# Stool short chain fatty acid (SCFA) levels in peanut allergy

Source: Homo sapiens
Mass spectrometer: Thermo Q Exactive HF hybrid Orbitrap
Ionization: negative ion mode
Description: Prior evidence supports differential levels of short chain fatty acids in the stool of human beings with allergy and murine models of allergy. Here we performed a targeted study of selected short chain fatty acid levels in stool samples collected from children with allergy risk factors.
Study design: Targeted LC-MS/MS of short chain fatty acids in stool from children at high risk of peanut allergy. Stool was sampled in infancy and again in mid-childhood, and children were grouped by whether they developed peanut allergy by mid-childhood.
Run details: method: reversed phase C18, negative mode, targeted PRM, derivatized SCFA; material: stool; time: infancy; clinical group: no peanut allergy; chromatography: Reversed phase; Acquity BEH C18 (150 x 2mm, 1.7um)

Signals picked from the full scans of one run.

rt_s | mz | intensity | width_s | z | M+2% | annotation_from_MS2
483 | 228.125 | 4.5e4 | 4 | - | - |
483 | 368.087 | 2.8e4 | 3 | - | - |
484 | 197.043 | 4.4e4 | 119 | - | - |
484 | 400.015 | 2.9e4 | 4 | - | - |
484 | 170.944 | 5.6e4 | 5 | - | - |
484 | 323.006 | 5.2e4 | 4 | - | - |
484 | 313.124 | 2.6e4 | 5 | - | - |
485 | 225.107 | 7.4e7 | 4 | 1 | - |
485 | 339.100 | 5.4e6 | 5 | 1 | 1 |
485 | 226.104 | 6.9e5 | 4 | 1 | 6 |
485 | 288.103 | 6.8e5 | 4 | 1 | - |
485 | 271.113 | 5.9e5 | 4 | 1 | - |
485 | 451.222 | 5.4e5 | 3 | 1 | - |
485 | 293.095 | 2.9e5 | 4 | 1 | - |
485 | 321.998 | 2.6e5 | 5 | 1 | 73 |
485 | 438.017 | 2.1e5 | 4 | 1 | - |
485 | 487.199 | 1.5e5 | 3 | 1 | 32 |
485 | 340.098 | 6.8e4 | 4 | - | - |
485 | 355.171 | 5.5e4 | 3 | - | - |
485 | 323.075 | 5.5e4 | 4 | - | - |
485 | 325.993 | 4.8e4 | 3 | - | - |
485 | 262.081 | 3.9e4 | 3 | - | - |
485 | 329.028 | 3.5e4 | 3 | - | - |
485 | 333.035 | 3.1e4 | 4 | - | - |
485 | 395.020 | 2.5e4 | 4 | - | - |
485 | 261.084 | 3.7e6 | 3 | 1 | 32 |
485 | 370.030 | 1.8e5 | 4 | 1 | - |
485 | 323.084 | 8.2e4 | 4 | 1 | - |
485 | 315.139 | 6.5e4 | 4 | - | - |
485 | 343.043 | 5.1e4 | 4 | - | - |
485 | 360.001 | 3.0e4 | 4 | - | - |
485 | 301.123 | 2.6e4 | 4 | - | - |
485 | 357.186 | 2.4e4 | 4 | - | - |
486 | 224.101 | 3.0e5 | 4 | - | - |
486 | 327.033 | 9.4e4 | 4 | - | - |
486 | 332.027 | 5.0e4 | 4 | - | - |
486 | 338.094 | 3.2e4 | 4 | - | - |
486 | 182.101 | 3.3e4 | 3 | - | - |
486 | 215.010 | 3.3e4 | 6 | - | - |
486 | 222.088 | 1.3e6 | 4 | 1 | - | C10H12N3O3-
486 | 225.168 | 2.7e5 | 2 | 1 | - |
486 | 325.004 | 2.7e4 | 5 | - | - |
487 | 258.065 | 5.0e4 | 4 | - | - |
487 | 225.048 | 2.7e5 | 2 | - | - |
487 | 336.082 | 1.2e5 | 4 | 1 | - |
489 | 192.928 | 1.1e5 | 3 | - | - |
489 | 225.047 | 1.4e5 | 1 | - | - |
490 | 229.132 | 1.5e5 | 3 | - | - |
490 | 170.944 | 5.7e4 | 3 | - | - |
490 | 343.126 | 2.4e4 | 3 | - | - |
490 | 158.978 | 1.5e5 | 4 | 1 | - |
490 | 368.054 | 2.5e4 | 3 | - | - |
490 | 212.911 | 4.1e4 | 4 | - | - |
490 | 254.061 | 1.1e5 | 4 | 1 | - |
491 | 213.104 | 4.7e4 | 7 | - | - |
491 | 333.035 | 3.1e4 | 4 | - | - |
491 | 315.139 | 6.3e4 | 4 | - | - |
491 | 343.043 | 5.8e4 | 4 | - | - |
491 | 182.101 | 2.7e4 | 4 | - | - |
492 | 339.100 | 5.4e6 | 5 | 1 | - |
492 | 438.018 | 1.9e5 | 5 | - | - |
492 | 487.199 | 1.2e5 | 3 | 1 | 36 |
492 | 323.084 | 9.3e4 | 4 | 1 | - |
492 | 340.098 | 6.1e4 | 4 | - | - |
492 | 325.004 | 4.1e4 | 4 | - | - |
492 | 360.001 | 4.0e4 | 4 | - | - |
492 | 325.993 | 3.6e4 | 4 | - | - |
492 | 323.001 | 3.0e4 | 5 | - | - |
492 | 395.020 | 2.7e4 | 3 | - | - |
492 | 334.025 | 2.6e4 | 3 | - | - |
492 | 313.124 | 2.5e4 | 4 | - | - |
492 | 225.107 | 6.8e7 | 4 | 1 | - |
492 | 261.084 | 3.2e6 | 4 | 1 | 32 |
492 | 271.113 | 7.3e5 | 4 | 1 | - |
492 | 288.103 | 6.9e5 | 4 | 1 | - |
492 | 226.104 | 6.8e5 | 4 | 1 | 7 |
492 | 451.222 | 5.7e5 | 3 | 1 | - |
492 | 293.095 | 2.7e5 | 4 | 1 | - |
492 | 327.033 | 8.6e4 | 4 | - | - |
492 | 206.972 | 6.7e4 | 132 | - | - |
492 | 323.006 | 6.1e4 | 4 | - | - |
492 | 323.075 | 5.4e4 | 4 | - | - |
492 | 332.027 | 5.3e4 | 4 | - | - |
492 | 262.081 | 4.0e4 | 3 | - | - |
492 | 152.046 | 3.9e4 | 3 | - | - |
492 | 357.186 | 2.5e4 | 4 | - | - |
492 | 224.101 | 1.9e5 | 4 | - | - |
492 | 370.030 | 1.8e5 | 4 | 1 | - |
492 | 190.928 | 1.0e5 | 74 | - | - |
492 | 355.171 | 5.6e4 | 4 | - | - |
492 | 329.028 | 4.2e4 | 4 | - | - |
492 | 400.015 | 2.3e4 | 3 | - | - |
493 | 448.204 | 1.2e5 | 3 | 1 | - |
493 | 484.180 | 2.7e4 | 3 | 1 | - |
493 | 301.124 | 2.5e4 | 4 | - | - |
493 | 223.086 | 1.1e5 | 4 | 1 | - |
493 | 341.105 | 5.5e4 | 5 | - | - |
493 | 403.101 | 4.6e4 | 3 | - | - |
493 | 439.021 | 3.3e4 | 5 | - | - |
494 | 222.088 | 1.1e7 | 4 | 1 | - | C10H12N3O3-
494 | 258.065 | 3.9e5 | 4 | 1 | 34 |
494 | 285.084 | 1.1e5 | 4 | - | - |
494 | 268.094 | 1.0e5 | 4 | 1 | - |
494 | 170.944 | 6.4e4 | 5 | - | - |
494 | 290.076 | 4.5e4 | 4 | - | - |
494 | 336.082 | 9.7e5 | 4 | 1 | - | C12H13F3N3O5-
494 | 225.048 | 2.9e5 | 1 | - | - |
494 | 225.168 | 2.1e5 | 2 | 1 | - |
494 | 367.011 | 2.6e4 | 5 | - | - |
494 | 318.979 | 4.0e4 | 5 | - | - |
494 | 434.999 | 3.2e4 | 4 | - | - |
495 | 458.144 | 5.6e4 | 3 | 1 | - |
495 | 320.977 | 3.1e4 | 3 | - | - |
495 | 453.286 | 9.3e4 | 3 | 1 | - |
495 | 407.281 | 6.4e4 | 2 | 1 | - |
495 | 225.045 | 4.9e4 | 1 | - | - |
495 | 475.268 | 2.5e4 | 2 | - | - |
495 | 194.924 | 5.4e4 | 9 | - | - |
496 | 210.884 | 3.6e4 | 15 | - | - |
497 | 445.112 | 3.5e4 | 3 | 1 | - |
500 | 255.070 | 5.2e4 | 9 | - | - |
500 | 325.095 | 9.5e4 | 3 | 1 | - |
506 | 338.100 | 2.4e4 | 3 | - | - |
508 | 421.227 | 7.2e4 | 94 | - | - |
508 | 212.911 | 5.8e4 | 19 | - | - |
508 | 343.159 | 4.2e4 | 5 | 1 | 9 |
508 | 349.938 | 2.6e4 | 64 | - | - |
509 | 306.073 | 6.6e4 | 3 | 1 | - |
510 | 414.092 | 1.7e6 | 4 | 1 | 2 |
510 | 300.099 | 1.7e6 | 3 | 1 | 1 |
510 | 346.105 | 1.3e6 | 3 | 1 | 1 |
510 | 336.076 | 2.4e5 | 3 | 1 | 32 |
510 | 436.074 | 2.7e4 | 3 | 1 | - |
510 | 363.095 | 2.0e5 | 4 | 1 | - |
510 | 368.087 | 1.7e5 | 3 | 1 | - |
510 | 418.035 | 3.5e4 | 3 | 1 | - |
510 | 433.974 | 2.4e4 | 3 | 1 | 95 |
510 | 212.911 | 5.3e4 | 1 | - | - |
517 | 197.963 | 1.6e5 | 42 | - | - |
520 | 487.084 | 1.0e5 | 3 | 1 | - |
520 | 387.106 | 5.6e4 | 3 | 1 | - |
520 | 441.078 | 2.6e4 | 2 | - | - |
521 | 373.091 | 3.9e5 | 3 | 1 | 2 |
521 | 210.884 | 3.8e4 | 44 | - | - |
521 | 379.234 | 3.1e4 | 14 | 1 | - |
521 | 211.097 | 5.2e4 | 16 | - | - |
531 | 165.978 | 8.2e4 | 3 | 1 | 9 |
531 | 263.878 | 1.2e5 | 4 | 1 | 68 |
531 | 473.219 | 2.5e4 | 2 | 1 | - |
531 | 455.096 | 2.4e4 | 3 | 1 | - |
538 | 401.122 | 4.0e4 | 3 | 1 | - |
540 | 215.129 | 9.4e4 | 5 | 1 | - |
541 | 266.115 | 8.0e4 | 3 | 1 | - |
541 | 341.143 | 3.3e4 | 5 | - | - |
544 | 192.928 | 1.3e5 | 65 | - | - |
547 | 471.243 | 3.3e4 | 3 | 1 | - |
547 | 401.122 | 2.8e4 | 3 | 1 | - |
549 | 245.161 | 4.2e5 | 3 | 1 | - |
549 | 194.924 | 5.5e4 | 55 | - | - |
549 | 171.980 | 1.0e5 | 3 | 1 | 29 |
549 | 359.154 | 9.6e4 | 4 | 1 | - |
549 | 212.911 | 8.5e4 | 43 | - | - |
549 | 244.154 | 5.3e4 | 3 | - | - |
550 | 453.286 | 7.2e5 | 3 | 1 | 4 |
550 | 407.281 | 2.8e5 | 3 | 1 | 3 |
550 | 311.133 | 2.4e4 | 8 | - | - |
551 | 475.268 | 1.3e5 | 3 | 1 | 4 |
551 | 443.258 | 4.3e4 | 3 | 1 | 32 |
551 | 443.096 | 3.2e4 | 3 | 1 | - |
552 | 350.097 | 2.1e5 | 3 | 1 | - |
552 | 299.100 | 2.8e4 | 3 | 1 | - |
553 | 236.104 | 9.8e5 | 3 | 1 | 1 |
553 | 183.004 | 1.1e5 | 3 | 1 | - |
553 | 272.081 | 4.7e4 | 3 | 1 | 34 |
554 | 313.166 | 2.3e4 | 7 | - | - |
554 | 245.227 | 1.1e5 | 1 | - | - |
555 | 184.915 | 8.4e4 | 70 | - | - |
555 | 170.944 | 5.8e4 | 65 | - | - |
555 | 347.086 | 8.9e4 | 5 | - | - |
555 | 360.151 | 5.1e4 | 5 | - | - |
555 | 307.051 | 4.1e4 | 3 | - | - |
555 | 346.047 | 3.7e4 | 5 | - | - |
555 | 349.082 | 3.4e4 | 4 | - | - |
555 | 391.087 | 2.7e4 | 3 | - | - |
555 | 359.035 | 2.5e4 | 5 | - | - |
556 | 344.049 | 1.6e5 | 5 | - | - |
556 | 343.138 | 9.8e4 | 4 | - | - |
556 | 375.224 | 5.2e4 | 4 | - | - |
556 | 352.080 | 4.2e4 | 5 | - | - |
556 | 333.177 | 2.4e4 | 4 | - | - |
556 | 291.166 | 1.0e6 | 4 | 1 | - |
556 | 491.329 | 9.4e5 | 3 | 1 | 4 |
556 | 313.148 | 4.3e5 | 4 | 1 | - |
556 | 458.071 | 1.8e5 | 4 | 1 | - |
556 | 363.097 | 9.8e4 | 4 | 1 | - |
556 | 343.128 | 6.0e4 | 4 | - | - |
556 | 345.057 | 4.4e4 | 4 | - | - |
556 | 337.057 | 2.6e4 | 4 | - | - |
556 | 321.177 | 2.5e4 | 3 | - | - |
556 | 245.160 | 6.6e7 | 4 | 1 | - |
556 | 246.158 | 6.7e5 | 4 | 1 | 9 |
556 | 390.084 | 1.9e5 | 4 | - | - |
556 | 282.134 | 3.6e4 | 4 | - | - |
556 | 354.079 | 2.7e4 | 4 | - | - |
556 | 415.074 | 2.6e4 | 5 | - | - |
557 | 359.154 | 5.4e6 | 5 | 1 | 1 |
557 | 281.137 | 3.3e6 | 4 | 1 | 32 |
557 | 308.157 | 8.6e5 | 5 | 1 | - |
557 | 342.051 | 2.3e5 | 6 | - | - |
557 | 490.323 | 2.0e5 | 3 | - | - |
557 | 307.150 | 1.5e5 | 4 | - | - |
557 | 290.160 | 1.3e5 | 3 | - | - |
557 | 335.193 | 6.2e4 | 4 | - | - |
557 | 420.068 | 3.3e4 | 3 | - | - |
557 | 389.077 | 2.5e4 | 4 | - | - |
557 | 457.065 | 2.5e4 | 4 | - | - |
557 | 244.155 | 9.2e6 | 4 | - | - |
557 | 280.131 | 4.4e5 | 4 | - | - |
557 | 282.128 | 1.3e5 | 4 | - | - |
557 | 279.125 | 6.6e4 | 4 | - | - |
557 | 353.088 | 3.5e4 | 4 | - | - |
557 | 240.929 | 3.5e4 | 85 | - | - |
557 | 489.316 | 3.0e4 | 3 | - | - |
558 | 243.148 | 1.2e6 | 4 | - | - |
558 | 242.177 | 8.4e4 | 4 | - | - |
558 | 343.060 | 5.8e4 | 4 | - | - |
558 | 380.055 | 3.6e4 | 4 | - | - |
558 | 358.148 | 8.4e5 | 5 | - | - |
558 | 242.142 | 2.0e5 | 3 | - | - |
558 | 357.142 | 1.3e5 | 3 | - | - |
558 | 312.142 | 5.0e4 | 4 | - | - |
558 | 341.045 | 3.0e4 | 4 | - | - |
558 | 245.229 | 2.3e5 | 2 | - | - |
558 | 343.043 | 2.9e4 | 3 | - | - |
561 | 236.104 | 1.2e6 | 4 | 1 | 1 |
561 | 350.097 | 1.6e5 | 4 | 1 | - |
561 | 299.100 | 3.3e4 | 3 | - | - |
561 | 298.156 | 1.4e5 | 32 | - | - |
561 | 272.081 | 5.4e4 | 4 | - | - |
562 | 170.944 | 4.9e4 | 4 | - | - |
563 | 194.924 | 5.3e4 | 15 | - | - |
563 | 409.091 | 4.1e4 | 3 | 1 | - |
564 | 225.149 | 2.4e4 | 7 | - | - |
565 | 170.944 | 4.6e4 | 4 | - | - |
565 | 445.073 | 2.4e5 | 3 | 1 | 2 |
566 | 331.080 | 4.9e5 | 3 | 1 | 1 |
566 | 394.076 | 5.8e4 | 3 | 1 | - |
566 | 367.057 | 5.1e4 | 3 | 1 | 34 |
566 | 377.086 | 5.0e4 | 3 | 1 | - |
566 | 399.067 | 3.1e4 | 3 | 1 | - |
568 | 459.128 | 2.5e4 | 4 | - | - |
568 | 427.101 | 3.6e5 | 3 | 1 | 2 |
568 | 495.089 | 2.9e4 | 3 | 1 | - |
569 | 269.086 | 9.5e4 | 5 | 1 | - |
569 | 357.175 | 4.9e4 | 4 | - | - |
570 | 226.978 | 2.2e5 | 25 | 1 | - |
572 | 307.111 | 4.0e5 | 4 | - | - |
572 | 354.113 | 8.2e4 | 5 | - | - |
572 | 329.155 | 7.4e4 | 4 | - | - |
572 | 353.116 | 5.7e6 | 5 | 1 | 1 |
572 | 285.129 | 1.3e6 | 4 | 1 | - |
572 | 479.253 | 1.1e6 | 3 | 1 | - |
572 | 336.014 | 2.5e5 | 5 | 1 | 68 |
572 | 384.046 | 1.9e5 | 4 | - | - |
572 | 265.148 | 1.2e5 | 24 | - | - |
572 | 357.059 | 1.2e5 | 4 | - | - |
572 | 297.129 | 1.0e5 | 3 | - | - |
572 | 210.884 | 4.8e4 | 29 | - | - |
572 | 347.050 | 3.7e4 | 3 | - | - |
572 | 315.139 | 2.8e4 | 4 | - | - |
572 | 414.030 | 2.6e4 | 4 | - | - |
572 | 152.046 | 2.6e4 | 3 | - | - |
572 | 239.123 | 7.5e7 | 4 | 1 | - |
572 | 275.100 | 3.9e6 | 4 | 1 | 31 |
572 | 302.119 | 8.8e5 | 4 | 1 | - |
572 | 240.120 | 7.5e5 | 4 | 1 | 7 |
572 | 337.022 | 8.6e4 | 3 | - | - |
572 | 346.043 | 6.4e4 | 4 | - | - |
572 | 446.906 | 4.4e4 | 4 | - | - |
572 | 340.009 | 4.3e4 | 5 | - | - |
572 | 374.017 | 4.2e4 | 5 | - | - |
572 | 371.202 | 2.6e4 | 3 | - | - |
573 | 238.117 | 3.7e5 | 4 | - | - |
573 | 452.033 | 2.3e5 | 4 | 1 | - |
573 | 337.100 | 9.0e4 | 4 | - | - |
573 | 308.114 | 6.2e4 | 3 | - | - |
573 | 339.020 | 4.6e4 | 5 | - | - |
573 | 276.097 | 4.3e4 | 3 | - | - |
573 | 331.020 | 3.0e4 | 3 | - | - |
573 | 337.091 | 5.7e4 | 4 | - | - |
573 | 369.186 | 5.3e4 | 4 | - | - |
573 | 481.260 | 4.1e4 | 3 | - | - |
573 | 409.036 | 3.0e4 | 3 | - | - |
573 | 327.139 | 2.6e4 | 3 | - | - |
573 | 385.049 | 2.6e4 | 4 | - | - |
573 | 348.041 | 2.5e4 | 3 | - | - |
573 | 341.048 | 1.0e5 | 5 | 1 | 46 |
573 | 237.108 | 6.3e4 | 3 | - | - |
573 | 311.133 | 4.0e4 | 6 | - | - |
574 | 170.944 | 6.2e4 | 8 | - | - |
574 | 352.110 | 3.0e4 | 3 | - | - |
574 | 164.956 | 6.5e4 | 6 | - | - |
574 | 236.104 | 5.4e5 | 4 | - | - |
574 | 350.097 | 4.7e4 | 3 | - | - |
574 | 272.081 | 2.5e4 | 3 | - | - |
575 | 298.157 | 1.5e5 | 13 | - | - |
575 | 170.944 | 5.0e4 | 2 | - | - |
575 | 245.160 | 1.3e5 | 8 | - | - |
575 | 329.234 | 3.0e4 | 3 | - | - |
576 | 256.073 | 1.4e5 | 3 | 1 | - |
576 | 164.956 | 5.2e4 | 1 | - | - |
577 | 250.927 | 5.8e4 | 4 | - | - |
577 | 252.924 | 4.0e4 | 4 | - | - |
577 | 164.956 | 6.4e4 | 41 | - | - |
577 | 198.936 | 5.8e4 | 17 | - | - |
577 | 170.944 | 4.6e4 | 3 | - | - |
582 | 170.944 | 4.6e4 | 2 | - | - |
583 | 309.100 | 4.7e4 | 3 | 1 | - |
584 | 170.944 | 4.8e4 | 5 | - | - |
586 | 299.149 | 5.7e4 | 34 | - | - |
587 | 433.128 | 2.6e4 | 31 | - | - |
588 | 222.052 | 3.4e4 | 3 | - | - |
588 | 355.195 | 3.0e4 | 18 | - | - |
589 | 215.010 | 2.6e4 | 6 | - | - |
590 | 297.153 | 1.2e6 | 65 | 1 | - | C16H25O3S-
590 | 365.141 | 1.1e5 | 59 | 1 | - |
590 | 453.286 | 8.3e4 | 2 | 1 | 4 |
590 | 407.281 | 3.3e4 | 2 | 1 | - |
591 | 171.980 | 2.4e5 | 3 | 1 | 30 |
591 | 285.974 | 1.0e5 | 3 | 1 | 30 |
592 | 327.164 | 6.0e4 | 13 | 1 | 7 |
594 | 371.154 | 2.4e4 | 7 | 1 | - |
594 | 270.089 | 1.3e6 | 3 | 1 | 1 |
594 | 384.082 | 2.6e5 | 3 | 1 | 2 |
594 | 333.084 | 6.4e4 | 4 | 1 | - |
594 | 170.944 | 4.5e4 | 6 | - | - |
594 | 306.065 | 6.7e4 | 3 | 1 | 36 |
594 | 366.979 | 3.4e4 | 4 | 1 | 79 |
595 | 499.198 | 7.7e4 | 3 | - | - |
600 | 229.144 | 8.4e4 | 3 | 1 | - |
601 | 170.944 | 4.7e4 | 7 | - | - |
604 | 170.944 | 4.4e4 | 2 | - | - |
605 | 340.824 | 3.0e4 | 5 | - | - |
605 | 210.096 | 2.5e4 | 4 | - | - |
605 | 188.951 | 3.0e4 | 12 | - | - |
606 | 170.944 | 4.7e4 | 2 | - | - |
606 | 355.159 | 4.1e4 | 5 | - | - |
606 | 443.096 | 4.6e4 | 3 | 1 | - |
607 | 305.119 | 5.2e4 | 3 | 1 | - |
607 | 351.124 | 3.6e4 | 3 | 1 | - |
608 | 164.046 | 6.5e5 | 4 | 1 | - |
608 | 278.040 | 1.0e5 | 4 | 1 | - |
608 | 210.052 | 7.0e4 | 4 | 1 | - |
608 | 170.944 | 4.4e4 | 1 | - | - |
608 | 200.023 | 4.0e4 | 3 | - | - |
609 | 170.944 | 4.6e4 | 2 | - | - |
609 | 264.056 | 3.5e4 | 3 | 1 | - |
609 | 379.080 | 5.6e4 | 3 | 1 | - |
610 | 473.253 | 2.7e4 | 3 | 1 | - |
610 | 451.271 | 1.4e5 | 3 | 1 | 5 |
610 | 405.265 | 8.0e4 | 3 | 1 | - |
611 | 325.167 | 3.7e4 | 4 | 1 | - |
613 | 170.944 | 4.3e4 | 3 | - | - |
614 | 313.148 | 7.9e4 | 4 | 1 | 5 |
615 | 170.944 | 4.5e4 | 3 | - | - |
618 | 216.966 | 1.6e6 | 3 | 1 | 32 |
618 | 170.944 | 4.8e4 | 3 | - | - |
619 | 305.082 | 4.0e4 | 3 | 1 | - |
620 | 323.115 | 5.7e4 | 3 | 1 | - |
622 | 329.176 | 1.6e5 | 3 | 1 | - |
622 | 397.164 | 6.8e4 | 3 | 1 | - |
622 | 375.182 | 7.5e4 | 3 | 1 | - |
622 | 170.944 | 4.5e4 | 3 | - | - |
625 | 164.956 | 5.0e4 | 14 | - | - |
627 | 471.243 | 5.8e4 | 3 | 1 | - |
627 | 243.160 | 2.6e4 | 3 | 1 | - |
631 | 325.148 | 6.9e4 | 23 | - | - |
632 | 170.944 | 4.4e4 | 1 | - | - |
633 | 313.148 | 3.5e5 | 4 | 1 | 5 |
633 | 381.136 | 3.4e4 | 3 | 1 | - |
635 | 170.944 | 4.4e4 | 2 | - | - |
637 | 170.944 | 4.5e4 | 3 | - | - |
637 | 283.101 | 1.3e5 | 4 | - | - |
638 | 351.124 | 3.4e4 | 2 | 1 | - |
639 | 170.944 | 4.1e4 | 2 | - | - |
639 | 227.129 | 2.4e4 | 4 | 1 | - |
641 | 262.120 | 6.7e5 | 3 | 1 | - |
641 | 284.104 | 1.3e5 | 3 | 1 | - |
641 | 313.144 | 1.2e5 | 3 | 1 | 3 |
641 | 376.113 | 1.1e5 | 3 | 1 | - |
641 | 298.097 | 3.6e4 | 3 | 1 | 32 |
641 | 359.150 | 3.5e4 | 3 | 1 | - |
641 | 325.116 | 3.3e4 | 3 | 1 | - |
641 | 398.097 | 3.0e4 | 3 | 1 | - |
641 | 166.050 | 2.9e4 | 3 | - | - |
641 | 381.132 | 2.9e4 | 3 | - | - |
642 | 309.171 | 2.6e4 | 3 | 1 | - |
642 | 261.189 | 2.4e4 | 3 | 1 | - |
643 | 251.093 | 3.2e4 | 5 | 1 | - |
644 | 208.072 | 6.1e4 | 4 | 1 | - |
